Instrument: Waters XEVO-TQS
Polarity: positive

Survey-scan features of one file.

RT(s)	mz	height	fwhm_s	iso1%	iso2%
627	808.496	1.2e7	28	-	-
627	753.834	1.2e7	665	-	-
627	820.401	1.1e7	32	-	-
627	822.577	1.1e7	38	-	-
627	820.529	1.1e7	25	-	-
627	820.337	1.1e7	35	-	-
627	820.593	1.1e7	28	-	-
627	820.465	1.1e7	19	-	-
627	665.696	1.0e7	567	-	-
627	822.193	1.0e7	25	-	-
630	808.432	1.2e7	38	-	-
630	808.368	1.1e7	32	-	-
630	822.321	1.1e7	51	-	-
630	822.705	1.1e7	25	-	-
630	808.624	9.5e6	32	-	-
630	711.398	9.4e6	28	-	-
630	666.720	9.1e6	101	-	-
630	584.661	8.6e6	25	-	-
630	808.752	8.1e6	16	-	-
633	609.945	1.2e7	127	-	-
633	822.513	1.2e7	35	-	-
633	797.999	1.1e7	203	-	-
633	822.641	1.1e7	32	-	-
633	822.065	1.0e7	16	-	-
633	808.688	9.5e6	22	-	-
636	822.385	1.1e7	41	-	-
636	609.689	1.1e7	35	-	-
636	822.257	1.0e7	32	-	-
636	610.009	9.7e6	66	-	-
636	496.454	9.7e6	98	-	-
636	628.251	9.5e6	79	-	-
636	621.658	8.9e6	73	-	-
640	490.565	1.2e7	92	-	-
640	518.346	1.1e7	161	-	-
640	474.114	1.0e7	120	-	-
640	489.669	9.9e6	133	-	-
643	325.985	9.2e6	38	-	-
643	683.682	9.1e6	28	-	-
643	473.986	8.7e6	104	-	-
643	798.639	8.7e6	22	-	-
646	797.871	1.2e7	174	-	-
646	798.383	1.1e7	776	-	-
646	797.807	9.8e6	98	-	-
646	445.757	9.5e6	89	-	-
646	711.334	9.4e6	120	-	-
646	609.625	9.4e6	73	-	-
646	460.415	9.1e6	25	-	-
646	570.003	7.5e6	38	-	-
649	606.232	1.1e7	263	-	-
649	753.770	1.0e7	139	-	-
649	606.168	9.5e6	57	-	-
649	628.443	9.0e6	92	-	-
652	798.575	1.0e7	551	-	-
652	518.474	1.0e7	85	-	-
652	430.201	8.6e6	76	-	-
652	496.518	8.2e6	25	-	-
655	622.746	1.1e7	212	-	-
655	518.410	1.1e7	98	-	-
655	446.525	9.9e6	51	-	-
655	750.378	9.8e6	63	-	-
655	402.611	9.7e6	184	-	-
659	628.571	1.0e7	95	-	-
659	474.050	9.5e6	89	-	-
659	488.005	8.4e6	41	-	-
659	533.645	7.5e6	16	-	-
662	562.513	1.2e7	101	-	-
662	539.982	8.1e6	66	-	-
665	606.360	1.3e7	152	-	-
668	606.488	1.0e7	136	-	-
668	528.076	8.0e6	57	-	-
671	798.511	1.2e7	602	-	-
671	798.703	1.1e7	70	-	-
671	518.090	8.3e6	38	-	-
671	583.957	8.1e6	63	-	-
674	628.507	9.5e6	54	-	-
674	562.065	8.3e6	47	-	-
678	490.629	9.0e6	38	-	-
678	562.001	8.0e6	51	-	-
681	387.888	9.3e6	79	-	-
681	518.154	9.2e6	54	-	-
684	540.046	1.2e7	165	-	-
684	528.588	8.8e6	51	-	-
684	752.490	7.8e6	28	-	-
687	539.854	8.1e6	19	-	-
690	401.779	1.1e7	123	-	-
693	517.962	9.4e6	22	-	-
697	488.069	8.8e6	47	-	-
700	628.315	1.1e7	120	-	-
703	496.390	9.5e6	25	-	-
703	516.746	8.8e6	60	-	-
703	488.197	8.3e6	22	-	-
706	460.415	9.1e6	66	-	-
706	528.140	9.1e6	63	-	-
709	540.750	7.9e6	13	-	-
712	496.198	1.2e7	114	-	-
712	665.696	9.2e6	142	-	-
716	628.635	8.5e6	25	-	-
722	584.917	8.8e6	44	-	-
722	488.261	8.0e6	25	-	-
722	473.922	7.8e6	35	-	-
728	474.498	1.1e7	263	-	-
728	388.592	9.3e6	28	-	-
728	474.114	9.0e6	25	-	-
728	584.981	8.5e6	51	-	-
728	599.063	7.6e6	32	-	-
731	488.005	9.6e6	32	-	-
735	584.789	1.1e7	127	-	-
735	584.853	1.0e7	171	-	-
735	474.562	8.5e6	32	-	-
738	528.076	8.7e6	25	-	-
741	599.319	7.5e6	25	-	-
747	518.474	9.3e6	47	-	-
747	496.262	9.0e6	47	-	-
747	516.746	8.7e6	25	-	-
750	518.346	1.0e7	25	-	-
750	488.069	9.1e6	25	-	-
750	180.599	8.8e6	70	-	-
750	528.716	8.4e6	19	-	-
750	643.037	7.7e6	25	-	-
754	181.239	1.3e7	152	-	-
754	180.663	1.1e7	130	-	-
754	562.642	9.2e6	13	-	-
754	570.643	8.8e6	28	-	-
754	585.045	8.3e6	35	-	-
754	754.538	7.9e6	22	-	-
754	539.790	7.7e6	28	-	-
757	181.175	1.3e7	165	-	-
757	180.855	1.3e7	139	-	-
757	180.727	1.2e7	133	-	-
757	628.635	1.0e7	32	-	-
757	534.669	9.8e6	54	-	-
757	798.511	8.5e6	54	-	-
757	518.154	8.4e6	35	-	-
757	540.750	8.4e6	44	-	-
757	628.699	8.3e6	54	-	-
757	628.891	7.6e6	19	-	-
760	606.424	1.2e7	190	-	-
760	334.820	1.0e7	98	-	-
760	539.982	8.9e6	57	-	-
763	180.919	1.3e7	158	-	-
763	180.791	1.3e7	152	-	-
763	528.140	1.0e7	51	-	-
763	474.050	9.7e6	38	-	-
763	528.652	8.4e6	54	-	-
766	446.525	9.0e6	25	-	-
769	140.329	1.4e7	101	-	-
769	139.561	1.3e7	165	-	-
769	562.705	8.0e6	28	-	-
773	181.111	1.3e7	165	-	-
773	539.854	9.1e6	32	-	-
779	181.047	1.3e7	158	-	-
779	578.708	9.3e6	133	-	-
779	628.507	9.2e6	47	-	-
779	240.586	8.9e6	35	-	-
779	628.827	8.8e6	95	-	-
779	798.639	8.8e6	44	-	-
779	518.026	8.3e6	38	-	-
782	606.488	1.2e7	82	-	-
782	528.588	9.6e6	70	-	-
782	496.518	8.7e6	47	-	-
782	585.045	8.4e6	32	-	-
782	753.770	7.9e6	38	-	-
785	387.888	9.2e6	73	-	-
788	539.790	8.4e6	16	-	-
791	460.608	8.7e6	38	-	-
791	388.592	8.5e6	28	-	-
791	621.658	8.1e6	32	-	-
795	562.065	1.3e7	98	-	-
795	583.893	8.6e6	73	-	-
795	496.198	8.6e6	32	-	-
795	599.127	8.0e6	28	-	-
798	474.114	9.4e6	63	-	-
798	584.917	9.1e6	85	-	-
798	496.134	9.0e6	38	-	-
804	540.750	8.0e6	28	-	-
807	583.829	9.2e6	22	-	-
807	599.191	9.1e6	38	-	-
807	430.265	8.6e6	28	-	-
807	754.602	8.1e6	28	-	-
810	516.746	1.1e7	41	-	-
810	584.789	1.0e7	41	-	-
810	474.050	9.7e6	22	-	-
810	489.669	9.2e6	63	-	-
810	334.820	8.8e6	16	-	-
814	606.552	9.7e6	101	-	-
814	488.261	7.8e6	35	-	-
817	540.686	1.0e7	184	-	-
817	473.986	9.5e6	47	-	-
817	628.635	9.2e6	32	-	-
817	584.981	9.1e6	70	-	-
817	628.251	8.9e6	38	-	-
820	528.076	8.4e6	25	-	-
823	496.262	9.5e6	44	-	-
823	326.626	9.5e6	79	-	-
823	599.063	8.7e6	73	-	-
826	570.579	8.8e6	47	-	-
826	798.575	7.7e6	25	-	-
829	583.957	9.6e6	47	-	-
829	570.131	7.8e6	16	-	-
833	490.565	1.1e7	171	-	-
